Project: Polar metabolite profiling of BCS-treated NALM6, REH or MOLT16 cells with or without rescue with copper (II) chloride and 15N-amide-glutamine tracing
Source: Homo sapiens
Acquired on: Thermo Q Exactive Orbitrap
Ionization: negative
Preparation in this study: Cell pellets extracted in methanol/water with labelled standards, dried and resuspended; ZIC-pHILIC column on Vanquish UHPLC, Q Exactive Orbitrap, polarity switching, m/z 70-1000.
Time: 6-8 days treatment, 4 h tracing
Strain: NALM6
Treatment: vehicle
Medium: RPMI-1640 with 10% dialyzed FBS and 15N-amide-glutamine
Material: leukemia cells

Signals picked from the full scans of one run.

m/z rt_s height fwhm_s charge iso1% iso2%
366.068 623 3.6e5 4 - - -
248.042 623 3.3e5 4 - - -
322.078 623 3.2e5 4 - - -
338.073 623 3.0e5 4 - - -
294.083 623 2.8e5 4 - - -
392.052 623 2.8e5 4 - - -
291.084 623 2.4e5 4 - - -
245.031 623 2.3e5 4 - - -
583.061 623 2.2e5 4 - - -
319.048 623 2.2e5 7 - - -
506.058 623 2.2e5 4 - - -
523.076 623 2.1e5 7 - - -
424.055 623 1.9e5 4 - - -
261.062 623 1.7e5 4 - - -
406.044 623 1.7e5 7 - - -
293.052 623 1.5e5 4 - - -
168.032 623 1.4e5 6 - - -
539.070 623 1.3e5 4 - - -
422.004 623 1.3e5 4 - - -
124.042 625 2.7e5 50 - - -
71.014 626 2.2e6 7 - - -
406.032 626 2.1e6 3 - - -
417.053 626 1.3e6 7 1 15 -
245.972 626 1.3e6 3 - - -
425.004 626 1.3e6 4 - - -
426.043 626 1.2e6 3 - - -
440.999 626 7.3e5 3 1 13 -
129.016 626 7.0e5 4 - - -
129.026 626 7.0e5 6 - - -
102.028 626 6.1e5 24 - - -
129.060 626 4.4e5 6 - - -
147.079 626 4.4e5 6 - - -
190.952 626 4.3e5 7 - - -
112.990 626 4.0e5 24 - - -
518.976 626 2.9e5 4 - - -
444.018 626 2.8e5 3 - - -
633.026 626 2.6e5 6 - - -
400.046 626 2.5e5 3 - - -
83.025 626 2.5e5 48 - - -
96.978 626 2.4e5 24 - - -
